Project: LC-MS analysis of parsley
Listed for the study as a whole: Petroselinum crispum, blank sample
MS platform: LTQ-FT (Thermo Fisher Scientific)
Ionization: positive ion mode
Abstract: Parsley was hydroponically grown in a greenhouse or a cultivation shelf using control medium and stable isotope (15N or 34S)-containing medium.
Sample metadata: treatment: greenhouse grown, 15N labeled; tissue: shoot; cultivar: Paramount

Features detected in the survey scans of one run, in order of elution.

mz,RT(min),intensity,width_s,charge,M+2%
379.1759,39.87,3.9e4,15,1,-
701.2657,39.87,2.4e4,15,1,-
501.1735,39.90,4.5e4,31,-,-
496.2391,39.90,3.3e4,33,-,-
581.5950,39.90,3.0e4,17,-,-
650.0152,39.90,2.8e4,11,-,-
526.2031,39.90,2.3e4,8,-,-
1381.2365,39.90,2.3e4,11,-,-
613.9051,39.90,2.2e4,15,-,-
451.2149,39.93,2.9e4,16,-,-
297.1906,39.93,2.3e4,8,-,-
474.2909,39.97,1.1e5,18,1,-
714.2608,39.97,3.1e4,18,1,-
679.2234,40.00,9.5e4,18,1,8
650.0412,40.00,3.0e4,25,-,-
629.2784,40.03,9.9e4,14,1,7
314.2173,40.03,7.3e4,14,1,-
636.3806,40.03,6.1e4,12,1,-
429.2694,40.03,5.0e4,14,1,-
591.3225,40.03,4.1e4,10,1,-
536.1798,40.03,3.0e4,16,1,-
770.4381,40.03,2.2e4,10,1,-
736.7036,40.03,2.2e4,27,-,-
352.1602,40.07,5.1e4,18,-,-
581.6074,40.07,2.6e4,29,-,-
522.2183,40.14,8.1e4,16,1,7
441.2331,40.14,3.6e4,16,-,-
565.1191,40.14,3.2e4,14,1,-
463.1871,40.14,2.7e4,10,2,-
341.0996,40.14,2.5e4,20,1,-
406.2435,40.17,8.2e4,16,1,-
449.2799,40.17,2.8e4,12,-,-
682.3856,40.20,4.6e4,16,1,-
517.2280,40.20,3.1e4,12,1,-
526.2358,40.20,2.8e4,28,-,-
581.6273,40.20,2.3e4,14,-,-
502.1557,40.20,2.3e4,22,-,-
431.1548,40.20,2.2e4,18,-,-
485.1290,40.24,4.5e4,22,-,-
528.2651,40.24,2.7e4,12,1,-
465.2331,40.27,9.7e4,16,1,-
526.2287,40.27,5.2e4,14,1,-
631.2602,40.27,3.8e4,16,1,-
447.2226,40.30,3.8e4,14,1,-
503.1610,40.30,3.8e4,16,1,-
503.1890,40.30,3.1e4,14,-,-
581.6547,40.34,2.7e4,12,-,-
526.2607,40.34,2.7e4,12,-,-
650.0832,40.34,2.3e4,14,-,-
416.2491,40.37,3.9e4,16,1,-
400.2177,40.40,8.3e4,14,1,-
504.3380,40.40,8.2e4,14,1,-
813.2089,40.44,3.3e4,16,1,-
508.2027,40.44,2.5e4,16,1,-
526.2524,40.44,2.4e4,26,-,-
398.2021,40.47,3.8e4,14,1,-
526.2383,40.47,2.6e4,14,-,-
499.2386,40.51,7.8e4,14,1,-
409.1290,40.51,7.3e4,14,1,8
581.6286,40.51,2.6e4,10,-,-
522.1821,40.51,2.4e4,20,1,-
613.9477,40.51,2.3e4,16,-,-
416.2310,40.54,9.7e4,16,1,-
571.2236,40.54,6.9e4,18,1,-
621.1814,40.54,4.7e4,14,1,-
384.2228,40.54,4.0e4,14,1,-
651.3388,40.54,3.8e4,12,1,-
733.3078,40.54,3.5e4,12,1,-
627.1560,40.54,3.0e4,14,1,-
353.1626,40.57,2.9e4,18,1,-
581.6548,40.57,2.3e4,8,-,-
650.0807,40.57,2.2e4,10,-,-
341.1382,40.61,5.3e4,10,-,-
526.2451,40.61,3.5e4,20,-,-
433.1706,40.61,3.2e4,16,1,-
588.2498,40.61,3.1e4,18,1,-
581.6370,40.61,3.1e4,22,-,-
404.1187,40.61,2.9e4,22,-,-
413.1079,40.61,2.9e4,18,1,-
468.2076,40.61,2.6e4,16,1,-
650.0649,40.61,2.5e4,14,-,-
562.1768,40.64,3.8e4,18,1,-
415.2536,40.64,3.7e4,14,1,-
183.0863,40.64,2.9e4,49,-,-
453.2097,40.64,2.6e4,16,1,-
538.2131,40.64,2.5e4,22,1,30
491.2125,40.64,2.2e4,16,1,-
460.2387,40.64,2.2e4,16,-,-
521.2019,40.67,1.1e5,16,1,6
594.3699,40.67,6.6e4,14,1,-
521.1869,40.67,3.3e4,24,1,-
581.6287,40.67,2.8e4,12,-,-
526.2365,40.67,2.4e4,8,-,-
609.2025,40.67,2.2e4,16,1,-
757.2188,40.70,4.3e4,12,1,-
328.1963,40.70,4.1e4,6,-,-
465.2332,40.77,4.6e4,17,-,-
447.2226,40.77,2.8e4,17,1,-
434.2023,40.80,2.5e4,14,1,-
581.5965,40.80,2.2e4,12,-,-
349.1259,40.83,3.6e4,15,-,-
581.6096,40.83,3.5e4,17,-,-
650.0320,40.83,3.1e4,12,-,-
311.1700,40.87,3.1e4,15,-,-
356.2279,40.87,2.7e4,11,-,-
690.6641,40.87,2.5e4,21,-,-
345.1544,40.90,3.0e4,15,-,-
742.3500,40.90,2.8e4,13,-,-
480.4807,40.90,2.6e4,17,-,-
391.2843,40.90,2.2e4,231,-,-
526.2512,40.92,3.5e4,9,-,-
725.3231,40.92,2.6e4,9,1,-
673.3049,40.95,5.0e4,15,1,-
473.2958,40.95,4.2e4,13,1,-
581.6175,40.95,3.9e4,13,-,-
526.2269,40.95,3.5e4,7,-,-
680.4069,40.95,2.8e4,13,-,-
635.3491,40.95,2.6e4,13,1,-
794.3445,40.95,2.5e4,13,1,-
480.4675,40.95,2.3e4,21,-,-
650.0500,40.98,2.7e4,17,-,-
526.2360,40.98,2.7e4,7,-,-
642.2968,40.98,2.6e4,15,1,-
652.3567,40.98,2.5e4,13,1,-
613.9367,40.98,2.4e4,19,-,-
423.2022,41.02,4.9e4,13,1,-
489.1454,41.02,2.2e4,11,-,-
383.2096,41.05,9.7e4,15,1,-
526.2467,41.05,3.8e4,25,-,-
581.6360,41.05,3.7e4,17,-,-
650.0625,41.05,3.2e4,17,-,-
613.9488,41.05,2.7e4,19,-,-
690.6900,41.05,2.5e4,19,-,-
418.2545,41.05,2.4e4,11,1,89
480.4857,41.05,2.4e4,8,-,-
736.7318,41.05,2.4e4,16,-,-
473.2593,41.08,1.1e5,16,1,-
518.3173,41.12,4.9e4,17,1,-
631.2602,41.12,4.0e4,14,1,-
183.0859,41.12,2.6e4,28,-,-
498.2545,41.12,2.6e4,16,-,-
511.2387,41.15,4.5e4,15,1,-
528.2653,41.15,3.6e4,16,1,-
465.2331,41.18,1.0e5,14,1,-
479.1891,41.21,7.7e4,13,1,-
486.2910,41.21,4.3e4,11,1,-
340.1601,41.21,2.7e4,12,-,-
445.1423,41.21,2.2e4,15,1,-
697.1617,41.21,2.2e4,21,1,-
756.4047,41.28,1.1e5,13,1,-
551.2124,41.28,2.9e4,15,1,-
526.2207,41.31,3.1e4,22,-,-
650.0383,41.31,3.0e4,20,-,-
613.9250,41.31,2.6e4,22,-,-
1381.2857,41.31,2.4e4,32,-,-
499.2389,41.31,2.3e4,15,1,-
480.4633,41.31,2.2e4,22,-,-
607.2024,41.33,3.8e4,22,1,13
521.2596,41.33,3.6e4,24,1,-
581.6284,41.33,2.8e4,28,-,-
642.2396,41.33,2.8e4,18,1,-
699.2499,41.33,2.7e4,16,1,-
566.2809,41.33,2.6e4,14,1,-
395.0972,41.36,3.3e4,20,-,-
419.1700,41.36,2.7e4,9,1,-
451.0637,41.36,2.3e4,18,-,-
541.2623,41.39,8.8e4,13,1,8
341.0997,41.39,7.5e4,22,1,-
548.3644,41.39,4.7e4,15,1,-
581.6137,41.39,3.3e4,22,-,-
443.2374,41.42,6.8e4,17,1,17
843.2200,41.42,6.2e4,11,1,13
616.2601,41.42,4.2e4,15,1,-
581.5998,41.42,3.8e4,9,-,-
520.3217,41.42,3.6e4,15,1,-
650.0212,41.42,3.5e4,11,-,-
613.9104,41.42,2.9e4,13,-,-
480.4551,41.42,2.3e4,11,-,-
638.3963,41.45,3.3e4,11,1,-
526.2134,41.45,2.9e4,11,-,-
846.3034,41.45,2.7e4,13,1,-
783.1624,41.49,5.3e4,19,1,-
450.1972,41.49,3.8e4,23,1,-
526.2283,41.49,3.5e4,10,-,-
480.4705,41.49,2.5e4,59,-,-
613.9285,41.49,2.5e4,8,-,-
690.6641,41.49,2.3e4,32,-,-
386.2748,41.52,9.3e4,14,1,-
436.2179,41.52,5.4e4,17,1,-
460.2753,41.52,4.1e4,15,1,-
608.2187,41.52,3.6e4,19,1,-
526.2455,41.55,4.0e4,18,-,-
581.6380,41.55,3.7e4,14,-,-
650.0639,41.55,3.6e4,16,-,-
736.7370,41.55,2.5e4,6,-,-
455.1315,41.55,2.5e4,14,-,-
581.6489,41.59,3.2e4,6,-,-
526.2544,41.59,3.0e4,10,-,-
613.9622,41.59,2.4e4,6,-,-
465.2332,41.62,8.3e4,14,1,-
896.4128,41.62,2.9e4,12,1,-
1381.3253,41.62,2.3e4,32,-,-
397.1889,41.65,7.2e4,16,1,-
385.1857,41.65,6.7e4,14,1,-
495.1498,41.69,1.0e5,16,1,-
530.1870,41.69,9.1e4,16,1,-
295.1024,41.69,6.0e4,14,-,-
501.1733,41.69,5.4e4,16,1,-
942.4551,41.69,5.0e4,12,1,-
635.2899,41.69,2.9e4,14,-,-
445.2068,41.69,2.8e4,63,1,-
379.1783,41.69,2.7e4,12,-,-
463.2175,41.69,2.6e4,16,-,-
513.1604,41.69,2.3e4,16,-,-
437.1815,41.69,2.2e4,16,-,-
326.1808,41.72,3.0e4,10,-,-
459.2799,41.75,4.9e4,14,1,-
425.1442,41.75,3.5e4,20,1,-
497.2360,41.75,3.1e4,16,1,-
526.2299,41.75,2.3e4,14,-,-
458.2232,41.78,1.0e5,14,1,-
507.1628,41.78,2.6e4,17,-,-
339.1075,41.82,5.3e4,21,1,-
339.0922,41.82,3.5e4,16,-,-
465.1393,41.82,2.5e4,18,-,-
517.3220,41.82,2.3e4,12,-,-
350.2174,41.85,4.3e4,13,-,-
492.2077,41.85,3.9e4,15,1,-
717.3307,41.85,3.8e4,12,1,-
552.2289,41.85,2.2e4,14,-,-
542.2599,41.88,8.1e4,15,1,-
363.1801,41.88,5.5e4,15,1,-
547.2390,41.88,3.1e4,15,1,-
581.6193,41.88,3.1e4,37,-,-
345.1697,41.88,2.2e4,15,-,-
473.2560,41.91,4.6e4,13,1,-
347.1701,41.91,4.5e4,15,1,-
492.2440,41.91,2.6e4,19,1,-
390.1395,41.94,6.9e4,19,1,-
412.2178,41.94,4.5e4,15,-,-
647.2184,41.94,4.1e4,15,1,-
484.2753,41.94,3.7e4,19,1,-
800.4311,41.94,3.6e4,9,1,-
418.2469,41.94,2.3e4,13,-,-
526.2198,41.97,2.3e4,9,-,-
427.2359,42.01,4.1e4,15,1,-
581.6278,42.01,3.7e4,18,-,-
736.7172,42.01,2.4e4,39,-,-
1381.3020,42.01,2.2e4,37,-,-
387.2014,42.04,5.1e4,18,1,-
464.2129,42.04,4.6e4,15,1,-
463.2688,42.04,4.3e4,13,-,-
467.2284,42.04,3.6e4,13,1,-
413.1441,42.04,2.5e4,22,1,-
650.0398,42.04,2.4e4,17,-,-
549.1406,42.07,9.7e4,13,1,-
517.2858,42.07,6.8e4,16,1,-
538.2860,42.07,3.3e4,24,-,-
787.2664,42.07,3.1e4,15,1,16
511.1709,42.07,2.8e4,16,1,-
526.2267,42.07,2.6e4,22,-,-
432.1502,42.07,2.4e4,20,1,-
555.2416,42.10,7.5e4,14,1,-
463.2176,42.10,5.9e4,14,1,21
562.3436,42.10,3.2e4,14,1,-
183.0863,42.10,3.0e4,70,-,-
347.1336,42.10,2.3e4,18,-,-
536.1976,42.13,8.7e4,22,1,-
612.2500,42.17,3.1e4,16,1,-
503.1890,42.17,2.8e4,16,1,-
348.2017,42.17,2.7e4,16,-,-
447.2226,42.21,4.7e4,20,1,-
541.3220,42.21,2.5e4,12,-,-
350.2174,42.28,8.0e4,12,1,-
547.2389,42.28,5.6e4,18,1,-
399.1649,42.28,3.6e4,49,-,-
581.6524,42.28,2.3e4,12,-,-
547.3328,42.31,7.4e4,14,1,-
585.2883,42.31,6.4e4,14,1,-
512.2338,42.31,4.3e4,12,1,-
592.3906,42.31,2.7e4,14,1,-
442.1707,42.34,4.1e4,14,1,-
352.1602,42.37,5.6e4,18,1,-
542.2446,42.37,4.1e4,16,-,-
363.1649,42.37,2.8e4,16,-,-
711.1771,42.41,1.1e5,14,1,8
355.1963,42.41,9.2e4,18,1,-
400.2541,42.41,6.9e4,18,1,-
551.2125,42.41,3.7e4,14,1,-
472.2752,42.41,2.8e4,14,1,-
679.3159,42.41,2.3e4,12,-,-
465.2332,42.44,6.0e4,32,-,-
599.1815,42.44,5.3e4,14,1,-
281.1384,42.44,4.5e4,14,1,-
455.2489,42.44,3.3e4,16,1,-
443.1913,42.44,2.2e4,14,-,-
581.6321,42.47,4.6e4,26,-,-
519.1864,42.47,4.2e4,15,1,-
765.2240,42.47,4.1e4,18,1,-
539.3430,42.47,4.1e4,21,-,-
526.2381,42.47,3.9e4,28,-,-
650.0557,42.47,3.7e4,36,-,-
613.9432,42.47,3.5e4,28,-,-
690.6833,42.47,2.9e4,38,-,-
552.5516,42.47,2.6e4,14,-,-
736.7268,42.47,2.6e4,40,-,-
942.3250,42.47,2.2e4,12,1,-
389.2170,42.51,4.0e4,15,1,-
480.4788,42.51,2.8e4,43,-,-
1381.3214,42.51,2.6e4,23,-,-
401.1807,42.54,1.1e5,17,1,-
762.3181,42.54,9.3e4,15,1,9
616.2604,42.54,6.2e4,17,1,-
372.1653,42.54,3.8e4,12,-,-
419.1914,42.54,3.5e4,17,-,-
581.2445,42.54,3.0e4,13,-,-
581.2230,42.54,2.9e4,11,-,-
411.1135,42.54,2.8e4,17,-,-
745.2921,42.54,2.7e4,15,1,-
504.3016,42.54,2.6e4,13,-,-
325.1129,42.54,2.5e4,16,-,-
869.2348,42.54,2.4e4,11,1,-
457.1471,42.54,2.2e4,21,-,-
345.1132,42.57,7.4e4,8,1,-
327.1074,42.57,6.7e4,16,1,-
653.2078,42.57,5.3e4,16,-,-
526.2213,42.57,4.6e4,9,-,-
581.6113,42.57,4.3e4,27,-,-
429.1391,42.57,4.1e4,13,1,-
650.0322,42.57,4.0e4,9,-,-
613.9215,42.57,3.3e4,24,-,-
480.4647,42.57,3.0e4,16,-,-
736.7017,42.57,2.8e4,11,-,-
506.1872,42.57,2.8e4,15,-,-
694.3498,42.57,2.7e4,11,-,-
675.1900,42.57,2.7e4,18,1,-
552.5318,42.57,2.6e4,24,-,-
383.1700,42.57,2.5e4,19,-,-
538.2861,42.57,2.4e4,13,-,-
349.0895,42.57,2.4e4,22,-,-
740.4281,42.60,1.1e5,14,1,-
365.0633,42.60,1.0e5,22,1,-
477.2467,42.60,2.7e4,10,-,-
691.1642,42.60,2.6e4,16,1,-
671.2140,42.63,7.0e4,14,1,-
706.1198,42.63,6.9e4,9,1,-
870.1674,42.63,5.5e4,11,1,-
445.1342,42.63,5.4e4,18,1,-
421.0457,42.63,4.3e4,7,-,-
581.6448,42.63,4.0e4,16,-,-
843.2200,42.63,3.8e4,14,1,-
505.2869,42.63,3.6e4,9,-,-
650.0735,42.63,3.6e4,12,-,-
526.2472,42.63,3.4e4,16,-,-
474.2049,42.63,2.9e4,18,-,-
613.9583,42.63,2.9e4,10,-,-
736.7463,42.63,2.7e4,10,-,-
643.3174,42.63,2.6e4,38,-,-
799.2089,42.63,2.3e4,14,1,-
345.1133,42.66,1.1e5,10,1,-
535.2751,42.66,3.4e4,14,-,-
477.2477,42.66,3.4e4,12,-,-
399.1652,42.66,2.4e4,10,-,-
550.2133,42.69,3.6e4,14,-,-
481.2078,42.69,3.1e4,14,-,-
457.1836,42.72,8.4e4,16,1,-
423.2046,42.72,5.9e4,14,-,-
537.1242,42.72,3.1e4,18,1,-
607.2028,42.72,3.0e4,20,-,-
641.1717,42.75,4.7e4,11,1,-
492.2441,42.75,4.1e4,18,-,-
1381.2983,42.75,2.7e4,22,-,-
642.2394,42.75,2.4e4,16,1,-
576.2290,42.75,2.3e4,13,1,-
541.2623,42.75,2.2e4,13,-,-
503.3064,42.77,4.3e4,15,1,-
848.3921,42.77,2.7e4,13,1,-
183.0864,42.77,2.6e4,41,-,-
829.2190,42.81,1.1e5,13,1,11
430.3011,42.81,7.5e4,16,1,-
899.2469,42.81,3.2e4,13,1,-
443.1913,42.84,5.5e4,13,1,-
385.1857,42.84,4.1e4,15,1,-
690.6645,42.84,2.6e4,9,-,-
480.4715,42.84,2.2e4,35,-,-
425.0927,42.87,6.4e4,17,1,-
657.2700,42.87,4.6e4,19,1,-
581.6210,42.87,3.6e4,18,-,-
650.0439,42.87,3.3e4,22,-,-
526.2304,42.87,3.2e4,26,-,-
613.9312,42.87,2.9e4,16,-,-
541.3221,42.87,2.7e4,15,-,-
736.7138,42.87,2.5e4,16,-,-
934.3929,42.87,2.4e4,11,1,-
612.2502,42.90,6.1e4,19,1,-
595.2238,42.90,3.4e4,19,1,-
339.1075,42.90,2.8e4,19,1,-
547.2390,42.90,2.6e4,19,1,-
471.2622,42.93,6.4e4,14,1,-
507.2936,42.93,3.9e4,14,-,-
